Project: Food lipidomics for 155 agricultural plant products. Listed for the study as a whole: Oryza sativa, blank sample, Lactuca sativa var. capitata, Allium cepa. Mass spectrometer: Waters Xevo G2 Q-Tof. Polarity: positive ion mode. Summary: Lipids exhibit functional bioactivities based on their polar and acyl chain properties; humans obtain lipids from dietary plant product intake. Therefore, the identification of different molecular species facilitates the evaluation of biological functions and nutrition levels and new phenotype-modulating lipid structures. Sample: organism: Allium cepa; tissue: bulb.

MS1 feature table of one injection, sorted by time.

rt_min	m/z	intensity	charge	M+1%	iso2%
5.70	894.594	3.6e2	-	-	-
5.71	149.925	4.7e2	-	-	-
5.71	683.630	6.3e2	-	-	-
5.72	787.592	5.7e2	-	-	-
5.72	392.292	3.8e2	-	-	-
5.72	397.382	3.6e2	-	-	-
5.72	427.383	3.5e2	-	-	-
5.72	1110.678	3.4e2	-	-	-
5.72	785.578	7.1e2	-	-	-
5.72	714.492	4.9e2	-	-	-
5.72	997.768	3.9e2	-	-	-
5.72	118.088	3.4e2	-	-	-
5.73	1062.799	8.5e2	-	-	-
5.73	1007.761	6.0e2	-	-	-
5.73	712.489	4.2e2	-	-	-
5.73	1120.877	2.8e2	-	-	-
5.73	167.034	2.7e2	-	-	-
5.74	1112.657	9.0e2	-	-	-
5.74	1051.705	8.2e2	-	-	-
5.74	1091.846	4.9e2	-	-	-
5.74	980.769	4.1e2	-	-	-
5.74	690.491	3.7e2	-	-	-
5.74	996.762	3.5e2	-	-	-
5.74	783.589	2.4e2	-	-	-
5.75	1062.835	8.9e2	1	105	-
5.75	601.520	7.5e2	-	-	-
5.75	1036.812	6.0e2	-	-	-
5.75	983.789	5.5e2	-	-	-
5.75	1111.678	4.7e2	-	-	-
5.75	1077.808	4.5e2	-	-	-
5.75	968.769	3.3e2	-	-	-
5.75	711.471	3.0e2	-	-	-
5.75	1050.826	2.7e2	-	-	-
5.75	1078.829	2.5e2	-	-	-
5.76	787.612	6.4e2	-	-	-
5.76	894.625	5.2e2	-	-	-
5.76	1048.743	3.7e2	-	-	-
5.77	1007.801	6.5e2	-	-	-
5.77	1035.809	5.7e2	-	-	-
5.77	1112.703	4.5e2	-	-	-
5.77	1092.824	2.4e2	-	-	-
5.78	817.653	6.1e2	-	-	-
5.78	1092.881	6.0e2	-	-	-
5.78	199.171	3.4e2	-	-	-
5.78	427.374	2.6e2	-	-	-
5.79	786.605	8.5e2	-	-	-
5.79	995.794	4.9e2	-	-	-
5.79	983.763	4.8e2	-	-	-
5.79	826.634	4.5e2	-	-	-
5.79	688.521	2.7e2	-	-	-
5.79	847.639	8.5e2	-	-	-
5.79	783.571	4.9e2	-	-	-
5.79	1067.695	2.6e2	-	-	-
5.80	559.478	5.2e2	-	-	-
5.80	845.624	4.2e2	-	-	-
5.80	980.742	3.3e2	-	-	-
5.80	167.038	3.0e2	-	-	-
5.80	992.769	2.8e2	-	-	-
5.80	679.425	8.0e2	-	-	-
5.80	279.158	5.1e2	-	-	-
5.80	573.496	3.3e2	-	-	-
5.80	1092.842	3.3e2	-	-	-
5.81	782.581	7.5e2	-	-	-
5.81	688.487	7.3e2	-	-	-
5.81	787.601	6.3e2	-	-	-
5.81	147.935	7.3e2	-	-	-
5.81	785.590	7.1e2	-	-	-
5.81	804.640	5.6e2	-	-	-
5.81	690.505	5.3e2	-	-	-
5.81	714.498	4.6e2	-	-	-
5.81	844.700	4.2e2	-	-	-
5.81	1039.733	4.2e2	-	-	-
5.81	1042.723	3.4e2	-	-	-
5.81	171.147	2.6e2	-	-	-
5.82	782.571	8.8e2	-	-	-
5.82	679.432	7.7e2	1	42	-
5.82	860.696	4.2e2	-	-	-
5.82	1024.800	3.4e2	-	-	-
5.82	887.583	3.2e2	-	-	-
5.82	828.656	2.4e2	-	-	-
5.82	809.638	5.1e2	-	-	-
5.82	167.034	4.5e2	-	-	-
5.82	895.625	4.0e2	-	-	-
5.82	894.598	3.2e2	-	-	-
5.82	848.641	3.1e2	-	-	-
5.82	1010.780	2.6e2	-	-	-
5.82	692.660	2.6e2	-	-	-
5.83	858.671	8.7e2	-	-	-
5.83	859.694	8.5e2	-	-	-
5.83	188.956	6.1e2	-	-	-
5.83	857.715	3.4e2	-	-	-
5.83	671.459	3.4e2	-	-	-
5.83	338.333	3.4e2	-	-	-
5.83	427.377	3.1e2	-	-	-
5.83	129.102	6.8e2	-	-	-
5.83	762.579	4.0e2	-	-	-
5.83	994.761	2.4e2	-	-	-
5.84	1027.791	3.8e2	-	-	-
5.84	860.676	3.6e2	-	-	-
5.84	788.620	2.5e2	-	-	-
5.84	856.717	5.8e2	-	-	-
5.84	710.479	4.0e2	-	-	-
5.84	984.757	3.0e2	-	-	-
5.84	579.538	3.0e2	-	-	-
5.85	761.559	8.2e2	-	-	-
5.85	993.769	6.3e2	1	37	-
5.85	579.549	4.0e2	-	-	-
5.85	241.205	3.7e2	-	-	-
5.85	401.291	3.6e2	-	-	-
5.85	807.677	2.6e2	-	-	-
5.85	1052.788	2.5e2	-	-	-
5.85	844.607	7.6e2	1	61	-
5.85	832.706	6.7e2	-	-	-
5.85	954.745	6.6e2	-	-	-
5.85	809.620	4.8e2	1	76	-
5.85	1009.767	4.7e2	-	-	-
5.85	993.789	3.9e2	1	59	-
5.85	760.232	9.0e2	-	-	-
5.85	835.640	6.0e2	-	-	-
5.85	207.158	4.5e2	-	-	-
5.86	683.614	3.3e2	-	-	-
5.86	692.591	3.1e2	-	-	-
5.87	683.584	6.5e2	-	-	-
5.87	858.599	5.2e2	-	-	-
5.87	810.616	4.3e2	-	-	-
5.87	338.341	3.7e2	-	-	-
5.87	714.499	3.2e2	-	-	-
5.87	688.485	7.6e2	1	44	-
5.87	392.287	6.4e2	-	-	-
5.87	690.496	4.5e2	-	-	-
5.87	171.135	2.6e2	-	-	-
5.88	783.569	5.7e2	-	-	-
5.88	1026.773	5.2e2	-	-	-
5.88	147.933	9.1e2	-	-	-
5.88	655.627	7.4e2	-	-	-
5.88	815.639	4.5e2	-	-	-
5.88	955.740	4.2e2	-	-	-
5.88	875.655	3.4e2	-	-	-
5.88	738.573	2.8e2	-	-	-
5.89	725.695	8.0e2	-	-	-
5.89	688.621	4.4e2	-	-	-
5.89	954.725	9.1e2	-	-	-
5.89	816.632	3.7e2	-	-	-
5.89	241.195	3.5e2	-	-	-
5.89	692.653	2.6e2	-	-	-
5.90	724.685	9.0e2	-	-	-
5.90	894.618	4.5e2	-	-	-
5.90	199.162	3.4e2	-	-	-
5.90	139.122	2.7e2	-	-	-
5.92	714.512	6.0e2	-	-	-
5.92	147.923	3.3e2	-	-	-
5.92	799.753	2.4e2	-	-	-
5.93	860.632	7.6e2	-	-	-
5.93	842.645	7.2e2	-	-	-
5.93	398.364	2.5e2	-	-	-
5.93	199.170	2.4e2	-	-	-
5.93	691.504	2.4e2	-	-	-
5.95	688.498	7.5e2	-	-	-
5.95	710.464	6.9e2	-	-	-
5.95	877.638	5.3e2	-	-	-
5.95	947.587	5.0e2	-	-	-
5.96	425.291	5.8e2	-	-	-
5.96	577.510	4.4e2	-	-	-
5.96	928.734	4.3e2	-	-	-
5.96	857.612	4.1e2	-	-	-
5.96	876.669	3.5e2	-	-	-
5.96	716.523	3.5e2	-	-	-
5.96	426.292	3.0e2	-	-	-
5.96	898.747	2.4e2	-	-	-
5.98	1039.813	5.5e2	-	-	-
5.98	858.602	3.7e2	-	-	-
5.98	118.089	3.2e2	-	-	-
5.98	782.597	3.1e2	-	-	-
6.00	1038.829	9.0e2	-	-	-
6.00	831.695	5.7e2	-	-	-
6.00	820.709	4.4e2	-	-	-
6.00	1044.722	4.4e2	1	76	-
6.00	1012.800	3.0e2	-	-	-
6.02	786.594	8.9e2	-	-	-
6.02	1114.662	6.7e2	-	-	-
6.02	1112.674	5.2e2	-	-	-
6.02	129.103	4.0e2	-	-	-
6.02	714.490	3.4e2	-	-	-
6.02	986.806	2.4e2	-	-	-
6.04	969.743	9.6e2	-	-	-
6.06	850.639	5.7e2	-	-	-
6.06	764.596	3.3e2	-	-	-
6.06	144.980	3.2e2	-	-	-
6.06	1093.860	2.8e2	1	106	-
6.07	1054.735	7.2e2	-	-	-
6.07	171.149	4.6e2	-	-	-
6.07	561.499	3.4e2	-	-	-
6.09	1051.799	5.7e2	-	-	-
6.09	801.751	3.4e2	-	-	-
6.09	169.133	2.7e2	-	-	-
6.09	819.672	2.5e2	-	-	-
6.10	816.645	9.4e2	1	47	-
6.10	671.661	7.1e2	-	-	-
6.10	1054.771	6.8e2	-	-	-
6.10	1336.321	6.6e2	1	125	-
6.10	691.627	3.6e2	-	-	-
6.10	815.776	2.7e2	-	-	-
6.10	1359.282	2.6e2	-	-	-
6.11	1033.781	4.5e2	1	67	-
6.11	714.505	3.5e2	-	-	-
6.11	850.632	3.5e2	-	-	-
6.12	1050.830	3.7e2	-	-	-
6.12	761.613	3.4e2	-	-	-
6.14	688.489	7.6e2	-	-	-
6.14	784.571	5.5e2	-	-	-
6.14	981.797	3.9e2	-	-	-
6.14	904.780	2.7e2	-	-	-
6.14	981.742	2.6e2	-	-	-
6.14	853.605	2.6e2	-	-	-
6.15	712.493	6.2e2	-	-	-
6.15	844.601	5.8e2	-	-	-
6.15	399.401	5.5e2	-	-	-
6.15	1025.846	3.6e2	-	-	-
6.15	846.742	3.5e2	-	-	-
6.15	1034.815	3.0e2	-	-	-
6.15	758.610	2.7e2	-	-	-
6.16	188.964	5.6e2	-	-	-
6.16	836.720	4.4e2	-	-	-
6.16	716.519	3.9e2	-	-	-
6.16	419.309	2.5e2	-	-	-
6.17	147.931	8.0e2	-	-	-
6.17	710.677	6.9e2	-	-	-
6.17	846.705	6.1e2	-	-	-
6.17	241.207	4.7e2	-	-	-
6.17	783.587	4.6e2	-	-	-
6.17	854.616	4.3e2	-	-	-
6.17	958.781	3.7e2	-	-	-
6.17	267.150	3.2e2	-	-	-
6.18	973.797	5.6e2	-	-	-
6.18	1028.761	3.7e2	-	-	-
6.18	874.746	2.9e2	-	-	-
6.18	125.107	2.6e2	-	-	-
6.18	782.547	2.5e2	-	-	-
6.19	853.646	7.2e2	-	-	-
6.19	798.668	4.0e2	-	-	-
6.19	889.720	2.4e2	-	-	-
6.20	392.278	3.2e2	-	-	-
6.21	858.614	5.1e2	-	-	-
6.21	768.658	5.0e2	-	-	-
6.21	1002.816	2.8e2	-	-	-
6.21	845.599	2.6e2	-	-	-
6.22	190.958	9.1e2	-	-	-
6.22	861.723	7.3e2	-	-	-
6.22	199.170	4.1e2	-	-	-
6.22	1079.750	3.8e2	-	-	-
6.22	1069.862	3.2e2	-	-	-
6.24	874.652	9.2e2	-	-	-
6.24	1041.835	7.8e2	-	-	-
6.24	207.158	3.1e2	-	-	-
6.24	932.757	3.0e2	-	-	-
6.24	860.640	3.0e2	-	-	-
6.24	1023.778	2.5e2	-	-	-
6.25	710.469	6.2e2	1	25	-
6.25	1090.679	4.3e2	-	-	-
6.25	171.149	3.0e2	-	-	-
6.25	694.674	2.9e2	-	-	-
6.27	879.647	6.0e2	-	-	-
6.27	603.545	5.8e2	-	-	-
6.27	1222.903	5.5e2	-	-	-
6.27	1020.752	3.8e2	-	-	-
6.27	872.744	3.7e2	-	-	-
6.28	688.498	6.7e2	-	-	-
6.28	864.656	6.0e2	-	-	-
6.28	427.295	5.9e2	-	-	-
6.28	338.348	3.8e2	-	-	-
6.28	1055.856	2.6e2	-	-	-
6.28	761.608	2.5e2	-	-	-
6.30	604.535	5.3e2	-	-	-
6.30	1046.751	3.6e2	-	-	-
6.30	843.677	3.3e2	-	-	-
6.30	1042.852	2.4e2	-	-	-
6.31	170.128	9.1e2	-	-	-
6.31	703.640	6.4e2	-	-	-
6.31	1066.837	5.9e2	-	-	-
6.31	871.691	4.9e2	-	-	-
6.31	846.615	3.6e2	-	-	-
6.31	1115.737	2.5e2	-	-	-
6.32	782.571	5.4e2	-	-	-
6.32	165.092	3.8e2	-	-	-
6.33	684.611	7.5e2	-	-	-
6.33	1001.785	5.9e2	-	-	-
6.33	683.591	3.5e2	-	-	-
6.33	1096.851	3.0e2	-	-	-
6.33	207.163	3.0e2	-	-	-
6.33	1114.686	2.6e2	-	-	-
6.33	1082.856	2.6e2	-	-	-
6.34	688.486	7.0e2	-	-	-
6.34	279.157	4.4e2	-	-	-
6.34	769.680	3.2e2	-	-	-
6.34	1116.707	2.9e2	-	-	-
6.34	427.367	2.8e2	-	-	-
6.34	1039.828	2.8e2	-	-	-
6.35	711.633	6.1e2	-	-	-
6.35	603.543	5.0e2	-	-	-
6.35	898.695	4.9e2	-	-	-
6.35	786.622	4.8e2	-	-	-
6.35	713.682	4.2e2	-	-	-
6.35	1068.868	2.9e2	-	-	-
6.35	728.661	8.2e2	-	-	-
6.35	338.342	7.0e2	-	-	-
6.35	689.486	5.3e2	-	-	-
6.35	783.568	3.6e2	-	-	-
6.36	852.653	6.9e2	1	33	-
6.36	761.587	5.9e2	-	-	-
6.36	690.507	5.2e2	-	-	-
6.36	1173.895	7.7e2	-	-	-
6.36	871.700	7.5e2	-	-	-
6.36	871.573	6.9e2	-	-	-
6.36	873.653	5.2e2	-	-	-
6.36	710.472	3.3e2	-	-	-
6.36	740.730	3.3e2	-	-	-
6.36	642.612	2.9e2	-	-	-
6.36	1033.793	2.7e2	-	-	-
6.36	710.615	6.1e2	-	-	-
6.36	875.655	5.0e2	-	-	-
6.36	1177.846	5.0e2	-	-	-
6.36	759.566	4.6e2	-	-	-
6.36	711.623	4.5e2	-	-	-
6.36	650.649	3.0e2	-	-	-
6.38	740.600	4.8e2	-	-	-
6.38	1178.835	4.1e2	-	-	-
6.38	1174.892	4.8e2	-	-	-
6.38	836.245	2.7e2	-	-	-
6.38	996.772	2.4e2	-	-	-
6.38	1030.827	6.3e2	-	-	-
6.38	782.560	4.4e2	-	-	-
6.38	171.151	3.0e2	-	-	-
6.38	899.678	2.6e2	-	-	-
6.38	1093.881	2.4e2	-	-	-
6.39	1051.843	8.7e2	1	91	-
6.39	691.509	2.6e2	-	-	-
6.39	846.715	7.5e2	1	55	-
6.39	575.501	3.5e2	-	-	-
6.39	996.795	3.4e2	1	80	-
6.39	167.039	3.2e2	-	-	-
6.39	1057.783	2.4e2	-	-	-
6.40	607.564	6.2e2	-	-	-
6.40	188.955	5.2e2	-	-	-
6.40	999.823	3.4e2	-	-	-
6.40	1065.853	3.4e2	-	-	-
6.40	241.206	2.8e2	-	-	-
6.40	898.656	2.5e2	-	-	-
6.40	784.588	8.6e2	1	34	-
6.40	1056.800	8.6e2	-	-	-
6.40	752.711	7.3e2	-	-	-
6.40	392.293	6.8e2	-	-	-
6.40	689.489	6.0e2	-	-	-
6.40	859.700	5.3e2	-	-	-
6.41	682.679	7.2e2	-	-	-
6.41	690.510	6.1e2	-	-	-
6.41	1053.846	3.9e2	-	-	-
6.41	171.147	6.5e2	-	-	-
6.41	241.202	4.9e2	-	-	-
6.41	842.680	2.6e2	-	-	-
6.41	149.021	8.0e2	-	-	-
6.41	1052.825	6.7e2	-	-	-
6.41	696.683	5.1e2	-	-	-
6.41	752.732	4.8e2	-	-	-
6.41	835.245	4.8e2	-	-	-
6.41	118.089	3.9e2	-	-	-
6.42	871.692	5.1e2	-	-	-
6.42	874.613	2.8e2	-	-	-
6.42	874.653	5.8e2	-	-	-
6.43	760.574	7.5e2	1	68	-
6.43	1008.781	6.2e2	-	-	-
6.43	782.574	5.0e2	-	-	-
6.43	996.818	3.7e2	-	-	-
6.43	871.555	3.7e2	-	-	-
6.44	1008.806	9.5e2	-	-	-
6.44	695.684	7.6e2	-	-	-
6.44	784.586	7.3e2	-	-	-
6.44	846.624	4.0e2	-	-	-
6.44	761.587	3.4e2	-	-	-
6.44	786.592	5.2e2	-	-	-
6.44	912.760	4.7e2	-	-	-
6.44	167.035	3.7e2	-	-	-
6.44	622.604	3.1e2	-	-	-
6.44	147.933	9.1e2	-	-	-
6.44	758.570	6.5e2	-	-	-
6.45	1030.776	5.4e2	-	-	-
6.45	875.650	4.0e2	-	-	-
6.45	714.505	3.1e2	-	-	-
6.46	870.699	6.6e2	-	-	-
6.46	241.206	7.7e2	-	-	-
6.46	1204.864	5.0e2	-	-	-
6.46	338.343	4.9e2	-	-	-
6.47	1203.842	7.2e2	-	-	-
6.47	782.544	6.7e2	-	-	-
6.47	1205.842	3.8e2	-	-	-
6.47	710.470	3.5e2	-	-	-
6.47	716.526	3.4e2	-	-	-
6.47	906.774	2.9e2	-	-	-
6.47	427.396	2.5e2	-	-	-
6.48	873.642	6.7e2	-	-	-
6.48	1199.887	6.3e2	1	72	45
